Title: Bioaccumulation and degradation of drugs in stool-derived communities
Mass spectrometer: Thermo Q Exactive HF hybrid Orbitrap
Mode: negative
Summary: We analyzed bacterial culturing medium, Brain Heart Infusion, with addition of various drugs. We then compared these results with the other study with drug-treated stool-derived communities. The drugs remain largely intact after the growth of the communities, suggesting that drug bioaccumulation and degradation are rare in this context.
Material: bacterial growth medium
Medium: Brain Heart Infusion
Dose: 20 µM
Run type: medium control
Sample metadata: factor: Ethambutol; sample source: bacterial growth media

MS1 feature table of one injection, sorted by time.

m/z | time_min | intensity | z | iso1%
366.152 | 0.66 | 4.2e5 | - | -
263.850 | 0.66 | 3.4e5 | - | -
334.126 | 0.66 | 2.1e5 | - | -
394.141 | 0.66 | 1.9e5 | - | -
131.034 | 0.66 | 1.2e6 | - | -
145.050 | 0.66 | 9.3e5 | - | -
195.935 | 0.66 | 5.6e5 | - | -
170.884 | 0.66 | 3.0e5 | - | -
257.819 | 0.66 | 2.2e5 | - | -
404.105 | 0.66 | 1.6e5 | - | -
163.928 | 0.66 | 1.6e5 | - | -
173.926 | 0.66 | 1.4e5 | - | -
212.884 | 0.67 | 5.5e5 | - | -
224.909 | 0.67 | 5.2e5 | - | -
186.897 | 0.67 | 2.9e5 | - | -
208.856 | 0.67 | 1.7e5 | - | -
290.869 | 0.68 | 6.9e5 | - | -
102.985 | 0.68 | 5.8e5 | - | -
207.918 | 0.68 | 5.2e5 | - | -
320.110 | 0.68 | 4.2e5 | - | -
213.916 | 0.68 | 3.1e5 | - | -
103.919 | 0.68 | 2.9e5 | - | -
121.076 | 0.68 | 2.7e5 | - | -
240.902 | 0.68 | 2.5e5 | - | -
141.055 | 0.68 | 2.2e5 | - | -
255.822 | 0.68 | 2.1e5 | - | -
308.967 | 0.68 | 1.8e5 | - | -
351.918 | 0.68 | 1.7e5 | - | -
364.173 | 0.68 | 1.5e5 | - | -
60.475 | 0.68 | 1.5e5 | - | -
140.017 | 0.68 | 1.4e5 | - | -
129.975 | 0.68 | 1.3e5 | - | -
230.103 | 0.68 | 1.6e6 | 1 | 12
239.904 | 0.68 | 1.0e6 | - | -
168.886 | 0.68 | 8.9e5 | - | -
264.088 | 0.68 | 5.4e5 | 1 | 19
195.953 | 0.68 | 3.1e5 | - | -
122.893 | 0.68 | 3.0e5 | - | -
245.895 | 0.68 | 2.8e5 | - | -
292.896 | 0.68 | 2.3e5 | - | -
184.007 | 0.68 | 2.3e5 | - | -
167.931 | 0.68 | 2.0e5 | - | -
149.912 | 0.68 | 1.8e5 | - | -
362.157 | 0.68 | 1.7e5 | - | -
231.943 | 0.68 | 1.5e5 | - | -
265.847 | 0.68 | 1.4e5 | - | -
60.474 | 0.68 | 1.4e5 | - | -
124.040 | 0.69 | 1.2e6 | 1 | 8
248.922 | 0.69 | 1.0e6 | - | -
114.055 | 0.69 | 9.3e5 | - | -
149.027 | 0.69 | 8.9e5 | - | -
388.136 | 0.69 | 2.9e5 | - | -
278.068 | 0.69 | 2.5e5 | - | -
368.146 | 0.69 | 1.8e5 | - | -
316.102 | 0.69 | 1.5e5 | - | -
140.071 | 0.69 | 1.5e5 | - | -
431.215 | 0.69 | 1.3e5 | - | -
239.067 | 0.70 | 1.2e6 | 1 | 10
306.131 | 0.70 | 4.5e5 | - | -
337.993 | 0.70 | 3.7e5 | - | -
232.028 | 0.70 | 3.6e5 | - | -
221.078 | 0.70 | 3.6e5 | - | -
153.019 | 0.70 | 3.0e5 | - | -
349.116 | 0.70 | 2.9e5 | - | -
162.939 | 0.70 | 2.7e5 | - | -
243.060 | 0.70 | 1.8e5 | - | -
360.142 | 0.70 | 1.5e5 | - | -
224.827 | 0.70 | 1.4e5 | - | -
197.093 | 0.70 | 1.5e5 | - | -
253.047 | 0.70 | 1.4e5 | - | -
265.104 | 0.71 | 1.0e6 | - | -
375.189 | 0.71 | 6.5e5 | 1 | 23
168.041 | 0.71 | 4.8e5 | - | -
222.830 | 0.71 | 1.7e5 | - | -
306.094 | 0.71 | 1.5e5 | - | -
385.993 | 0.71 | 1.4e5 | - | -
128.017 | 0.72 | 7.6e5 | - | -
175.061 | 0.72 | 7.2e5 | - | -
190.050 | 0.72 | 7.0e5 | - | -
269.078 | 0.72 | 3.6e5 | - | -
186.045 | 0.72 | 3.5e5 | - | -
405.199 | 0.72 | 3.0e5 | - | -
112.040 | 0.72 | 2.8e5 | - | -
290.009 | 0.72 | 2.6e5 | - | -
172.007 | 0.72 | 2.4e5 | - | -
280.130 | 0.72 | 2.3e5 | - | -
174.001 | 0.72 | 2.2e5 | - | -
102.055 | 0.72 | 2.2e5 | - | -
227.140 | 0.72 | 2.2e5 | - | -
126.055 | 0.72 | 2.1e5 | - | -
171.946 | 0.72 | 2.0e5 | - | -
417.199 | 0.72 | 1.9e5 | - | -
590.247 | 0.72 | 1.8e5 | - | -
343.126 | 0.72 | 1.7e5 | - | -
63.992 | 0.72 | 1.7e5 | - | -
103.058 | 0.72 | 1.6e5 | - | -
448.184 | 0.72 | 1.6e5 | - | -
100.076 | 0.72 | 1.5e5 | - | -
249.019 | 0.72 | 1.4e5 | - | -
412.135 | 0.72 | 1.4e5 | - | -
187.042 | 0.73 | 1.6e6 | - | -
188.949 | 0.73 | 1.1e6 | - | -
157.011 | 0.73 | 5.1e5 | - | -
144.959 | 0.73 | 2.1e5 | - | -
349.902 | 0.73 | 2.0e5 | - | -
256.065 | 0.73 | 2.0e5 | - | -
352.119 | 0.73 | 2.0e5 | - | -
232.975 | 0.73 | 1.8e5 | - | -
305.216 | 0.73 | 1.5e5 | - | -
218.013 | 0.73 | 1.1e6 | - | -
216.056 | 0.73 | 5.6e5 | - | -
209.066 | 0.73 | 4.6e5 | - | -
292.115 | 0.73 | 4.5e5 | - | -
320.074 | 0.73 | 3.7e5 | - | -
184.097 | 0.73 | 3.7e5 | - | -
179.001 | 0.73 | 2.7e5 | - | -
255.062 | 0.73 | 2.1e5 | - | -
299.088 | 0.73 | 1.7e5 | - | -
362.993 | 0.73 | 1.4e5 | - | -
175.097 | 0.74 | 4.2e5 | - | -
246.078 | 0.74 | 2.7e5 | - | -
385.188 | 0.74 | 1.8e5 | - | -
291.200 | 0.74 | 1.8e5 | - | -
83.013 | 0.74 | 1.4e5 | - | -
155.011 | 0.75 | 4.3e5 | - | -
342.172 | 0.75 | 3.1e5 | - | -
268.060 | 0.75 | 2.9e5 | - | -
249.098 | 0.75 | 2.4e5 | - | -
170.045 | 0.75 | 2.1e5 | - | -
157.008 | 0.75 | 1.6e5 | - | -
390.172 | 0.75 | 1.6e5 | - | -
119.034 | 0.75 | 1.5e6 | - | -
94.994 | 0.75 | 1.1e6 | - | -
250.072 | 0.75 | 9.3e5 | - | -
246.067 | 0.75 | 6.7e5 | - | -
125.035 | 0.75 | 5.1e5 | - | -
527.252 | 0.75 | 4.6e5 | 1 | 33
290.034 | 0.75 | 4.3e5 | - | -
147.026 | 0.75 | 2.9e5 | - | -
332.125 | 0.75 | 2.8e5 | - | -
152.035 | 0.75 | 2.7e5 | - | -
286.120 | 0.75 | 2.7e5 | - | -
160.841 | 0.75 | 2.5e5 | - | -
368.219 | 0.75 | 1.4e5 | - | -
71.013 | 0.76 | 6.2e5 | - | -
303.125 | 0.76 | 4.9e5 | - | -
243.099 | 0.76 | 3.7e5 | - | -
190.017 | 0.76 | 2.7e5 | - | -
386.198 | 0.76 | 2.2e5 | - | -
277.184 | 0.76 | 2.2e5 | - | -
145.031 | 0.76 | 1.6e5 | - | -
250.109 | 0.77 | 9.2e5 | 1 | 13
245.093 | 0.77 | 5.3e5 | 1 | 21
289.141 | 0.77 | 2.0e5 | - | -
87.044 | 0.78 | 8.9e5 | - | -
216.930 | 0.78 | 4.7e5 | - | -
411.103 | 0.78 | 3.5e5 | - | -
429.183 | 0.78 | 1.6e5 | - | -
293.055 | 0.78 | 1.6e5 | - | -
174.077 | 0.78 | 1.5e6 | - | -
358.168 | 0.78 | 3.3e5 | - | -
303.084 | 0.78 | 3.0e5 | - | -
496.283 | 0.78 | 3.0e5 | - | -
173.056 | 0.78 | 2.6e5 | - | -
348.170 | 0.78 | 1.5e5 | - | -
230.960 | 0.78 | 1.5e5 | - | -
213.124 | 0.78 | 1.5e5 | - | -
376.157 | 0.79 | 9.0e5 | 1 | 24
255.135 | 0.79 | 6.0e5 | - | -
138.055 | 0.79 | 3.6e5 | - | -
237.041 | 0.79 | 3.2e5 | - | -
317.125 | 0.79 | 2.9e5 | - | -
491.252 | 0.79 | 2.2e5 | - | -
154.050 | 0.79 | 1.7e5 | - | -
245.049 | 0.79 | 1.5e5 | - | -
241.041 | 0.79 | 1.4e5 | - | -
219.059 | 0.80 | 7.5e5 | - | -
201.088 | 0.80 | 6.8e5 | - | -
251.070 | 0.80 | 6.0e5 | - | -
232.119 | 0.80 | 6.0e5 | - | -
362.141 | 0.80 | 4.5e5 | 1 | 30
283.007 | 0.80 | 4.3e5 | - | -
297.075 | 0.80 | 4.1e5 | - | -
195.077 | 0.80 | 2.8e5 | - | -
441.168 | 0.80 | 2.2e5 | - | -
370.016 | 0.80 | 2.0e5 | - | -
229.083 | 0.80 | 2.0e5 | - | -
132.867 | 0.80 | 2.0e5 | - | -
311.125 | 0.80 | 1.9e5 | - | -
375.148 | 0.80 | 1.8e5 | - | -
394.199 | 0.80 | 1.8e5 | - | -
281.026 | 0.80 | 1.6e5 | - | -
309.101 | 0.80 | 1.5e6 | 1 | 12
84.950 | 0.80 | 1.2e6 | - | -
180.066 | 0.80 | 1.1e6 | 1 | 15
329.013 | 0.80 | 7.0e5 | - | -
389.154 | 0.80 | 6.9e5 | - | -
153.041 | 0.80 | 6.4e5 | - | -
295.109 | 0.80 | 4.8e5 | - | -
184.079 | 0.80 | 4.2e5 | - | -
366.166 | 0.80 | 4.0e5 | - | -
208.061 | 0.80 | 3.9e5 | - | -
189.040 | 0.80 | 3.8e5 | - | -
467.097 | 0.80 | 3.8e5 | - | -
324.010 | 0.80 | 3.7e5 | - | -
325.141 | 0.80 | 3.3e5 | - | -
197.056 | 0.80 | 3.2e5 | - | -
156.030 | 0.80 | 3.1e5 | - | -
509.209 | 0.80 | 2.6e5 | - | -
420.182 | 0.80 | 2.5e5 | - | -
266.115 | 0.80 | 2.5e5 | - | -
345.135 | 0.80 | 2.4e5 | - | -
233.012 | 0.80 | 2.2e5 | - | -
157.050 | 0.80 | 2.1e5 | - | -
212.093 | 0.80 | 2.1e5 | - | -
100.003 | 0.80 | 1.9e5 | - | -
281.115 | 0.80 | 1.8e5 | - | -
316.120 | 0.80 | 1.7e5 | - | -
187.061 | 0.80 | 1.5e5 | - | -
315.156 | 0.80 | 1.5e5 | - | -
399.010 | 0.80 | 1.3e5 | - | -
216.088 | 0.81 | 1.5e6 | 1 | 15
301.141 | 0.81 | 1.2e6 | 1 | 20
328.157 | 0.81 | 4.1e5 | - | -
248.060 | 0.81 | 4.1e5 | - | -
221.056 | 0.81 | 3.1e5 | - | -
232.028 | 0.81 | 2.8e5 | - | -
427.225 | 0.81 | 2.6e5 | - | -
228.087 | 0.81 | 2.4e5 | - | -
290.107 | 0.81 | 2.2e5 | - | -
196.097 | 0.81 | 2.1e5 | - | -
169.017 | 0.81 | 2.0e5 | - | -
240.088 | 0.81 | 2.0e5 | - | -
260.078 | 0.81 | 1.9e5 | - | -
272.114 | 0.81 | 1.7e5 | - | -
154.087 | 0.81 | 1.7e5 | - | -
371.125 | 0.81 | 1.6e5 | - | -
150.055 | 0.81 | 1.5e5 | - | -
313.032 | 0.81 | 1.5e5 | - | -
349.013 | 0.81 | 1.5e5 | - | -
363.029 | 0.81 | 1.4e5 | - | -
181.061 | 0.81 | 1.4e5 | - | -
480.172 | 0.82 | 1.0e6 | 1 | 24
243.135 | 0.82 | 8.6e5 | 1 | 15
283.130 | 0.82 | 8.2e5 | 1 | 19
331.156 | 0.82 | 8.0e5 | - | -
145.050 | 0.82 | 3.6e5 | - | -
410.210 | 0.82 | 3.0e5 | - | -
372.183 | 0.82 | 2.8e5 | - | -
256.950 | 0.82 | 2.8e5 | - | -
119.034 | 0.82 | 2.6e5 | - | -
182.388 | 0.82 | 2.4e5 | - | -
171.029 | 0.82 | 2.4e5 | - | -
183.780 | 0.82 | 2.2e5 | - | -
193.054 | 0.82 | 1.8e5 | - | -
172.991 | 0.82 | 1.7e5 | - | -
110.691 | 0.82 | 1.7e5 | - | -
376.063 | 0.82 | 1.6e5 | - | -
415.168 | 0.82 | 1.6e5 | - | -
299.016 | 0.82 | 1.6e5 | - | -
289.121 | 0.82 | 1.5e5 | - | -
299.161 | 0.82 | 1.4e5 | - | -
94.029 | 0.82 | 1.4e5 | - | -
151.006 | 0.82 | 9.7e5 | - | -
374.144 | 0.82 | 8.9e5 | - | -
112.016 | 0.82 | 6.3e5 | - | -
194.045 | 0.82 | 5.1e5 | - | -
357.167 | 0.82 | 5.0e5 | - | -
303.099 | 0.82 | 3.4e5 | - | -
102.019 | 0.82 | 3.3e5 | - | -
227.089 | 0.82 | 3.1e5 | - | -
148.043 | 0.82 | 3.1e5 | - | -
179.038 | 0.82 | 2.2e5 | - | -
269.151 | 0.82 | 2.2e5 | - | -
72.775 | 0.82 | 2.1e5 | - | -
413.209 | 0.82 | 2.0e5 | - | -
335.127 | 0.82 | 1.9e5 | - | -
315.922 | 0.82 | 1.8e5 | - | -
246.044 | 0.82 | 1.7e5 | - | -
72.774 | 0.82 | 1.6e5 | - | -
285.182 | 0.82 | 1.5e5 | - | -
453.272 | 0.82 | 1.5e5 | - | -
279.112 | 0.82 | 1.4e5 | - | -
229.119 | 0.83 | 1.5e6 | 1 | 14
342.204 | 0.83 | 1.2e6 | - | -
425.209 | 0.83 | 5.1e5 | - | -
173.062 | 0.83 | 4.3e5 | - | -
257.067 | 0.83 | 4.3e5 | - | -
200.056 | 0.83 | 3.9e5 | - | -
246.991 | 0.83 | 3.5e5 | - | -
424.225 | 0.83 | 3.3e5 | - | -
257.078 | 0.83 | 3.1e5 | - | -
247.109 | 0.83 | 2.8e5 | - | -
215.053 | 0.83 | 2.5e5 | - | -
212.056 | 0.83 | 2.3e5 | - | -
263.035 | 0.83 | 2.0e5 | - | -
439.256 | 0.83 | 1.9e5 | - | -
340.188 | 0.83 | 1.8e5 | - | -
218.997 | 0.83 | 1.8e5 | - | -
179.034 | 0.83 | 1.6e5 | - | -
155.001 | 0.83 | 1.3e5 | - | -
172.066 | 0.83 | 1.3e5 | - | -
205.018 | 0.83 | 1.3e5 | - | -
425.173 | 0.84 | 6.9e5 | - | -
182.028 | 0.84 | 3.7e5 | - | -
226.018 | 0.84 | 2.5e5 | - | -
244.119 | 0.84 | 2.4e5 | - | -
446.292 | 0.84 | 1.7e5 | - | -
265.096 | 0.84 | 1.3e5 | - | -
231.077 | 0.84 | 9.4e5 | 1 | 18
254.067 | 0.84 | 6.8e5 | - | -
276.112 | 0.84 | 3.8e5 | - | -
467.081 | 0.84 | 2.3e5 | - | -
444.156 | 0.84 | 2.0e5 | - | -
119.036 | 0.84 | 2.0e5 | - | -
149.024 | 0.84 | 2.0e5 | - | -
173.926 | 0.84 | 2.0e5 | - | -
308.081 | 0.84 | 1.7e5 | - | -
456.195 | 0.84 | 1.7e5 | - | -
391.023 | 0.84 | 1.6e5 | - | -
359.078 | 0.84 | 1.3e5 | - | -
115.039 | 0.85 | 1.4e6 | - | -
332.059 | 0.85 | 7.7e5 | - | -
262.097 | 0.85 | 4.1e5 | - | -
288.109 | 0.85 | 4.0e5 | - | -
215.067 | 0.85 | 3.7e5 | - | -
211.008 | 0.85 | 3.5e5 | - | -
217.065 | 0.85 | 3.0e5 | - | -
279.057 | 0.85 | 3.0e5 | - | -
334.056 | 0.85 | 2.8e5 | - | -
298.177 | 0.85 | 2.6e5 | - | -
343.207 | 0.85 | 2.5e5 | - | -
135.010 | 0.85 | 2.0e5 | - | -
304.048 | 0.85 | 1.9e5 | - | -
297.109 | 0.85 | 1.8e5 | - | -
361.097 | 0.85 | 1.8e5 | - | -
321.110 | 0.85 | 1.7e5 | - | -
391.184 | 0.85 | 1.6e5 | - | -
417.200 | 0.85 | 1.6e5 | - | -
264.094 | 0.85 | 1.6e5 | - | -
432.181 | 0.85 | 1.5e5 | - | -
343.112 | 0.85 | 1.4e5 | - | -
423.127 | 0.85 | 1.4e5 | - | -
325.120 | 0.86 | 1.1e6 | 1 | 21
134.046 | 0.86 | 9.3e5 | - | -
114.019 | 0.86 | 9.1e5 | - | -
272.125 | 0.86 | 8.9e5 | 1 | 11
277.060 | 0.86 | 8.5e5 | - | -
194.996 | 0.86 | 6.9e5 | - | -
389.052 | 0.86 | 6.3e5 | - | -
253.083 | 0.86 | 5.1e5 | - | -
129.019 | 0.86 | 4.6e5 | - | -
304.079 | 0.86 | 3.6e5 | - | -
75.008 | 0.86 | 3.0e5 | - | -
80.964 | 0.86 | 2.6e5 | - | -
237.088 | 0.86 | 2.5e5 | - | -
239.997 | 0.86 | 2.3e5 | - | -
601.159 | 0.86 | 2.3e5 | - | -
242.093 | 0.86 | 1.6e5 | - | -
105.016 | 0.86 | 1.5e5 | - | -
153.066 | 0.86 | 1.4e5 | - | -
169.061 | 0.86 | 9.6e5 | - | -
296.082 | 0.86 | 4.9e5 | - | -
188.073 | 0.86 | 1.6e5 | - | -
241.083 | 0.87 | 1.4e6 | 1 | 12
272.104 | 0.87 | 1.0e6 | 1 | 18
341.044 | 0.87 | 8.0e5 | 1 | 15
538.209 | 0.87 | 7.2e5 | 1 | 30
143.034 | 0.87 | 6.7e5 | - | -
182.045 | 0.87 | 6.3e5 | - | -
127.039 | 0.87 | 3.2e5 | - | -
168.066 | 0.87 | 2.4e5 | - | -
199.072 | 0.87 | 2.1e5 | - | -
143.045 | 0.87 | 2.1e5 | - | -
99.044 | 0.87 | 1.9e5 | - | -
321.018 | 0.87 | 1.3e5 | - | -
318.110 | 0.88 | 8.3e5 | 1 | 22
355.076 | 0.88 | 4.1e5 | - | -
301.083 | 0.88 | 3.2e5 | 1 | 33
567.247 | 0.88 | 2.2e5 | - | -
325.045 | 0.88 | 2.0e5 | - | -
438.165 | 0.88 | 1.5e5 | - | -
309.109 | 0.89 | 9.3e5 | - | -
426.245 | 0.89 | 1.5e5 | - | -
169.014 | 0.89 | 1.5e5 | - | -
468.247 | 0.89 | 1.3e6 | 1 | 21
286.141 | 0.89 | 9.2e5 | 1 | 10
79.956 | 0.89 | 2.3e5 | - | -
537.166 | 0.89 | 1.9e5 | - | -
181.061 | 0.89 | 1.9e5 | - | -
483.212 | 0.90 | 8.3e5 | 1 | 20
287.125 | 0.90 | 5.9e5 | - | -
277.096 | 0.90 | 4.7e5 | - | -
514.231 | 0.90 | 4.3e5 | 1 | 34
306.110 | 0.90 | 1.7e5 | - | -
260.104 | 0.91 | 1.2e6 | 1 | 14
275.104 | 0.91 | 1.1e6 | - | -
482.262 | 0.91 | 8.2e5 | 1 | 31
219.077 | 0.91 | 6.7e5 | - | -
263.104 | 0.91 | 5.6e5 | 1 | 16
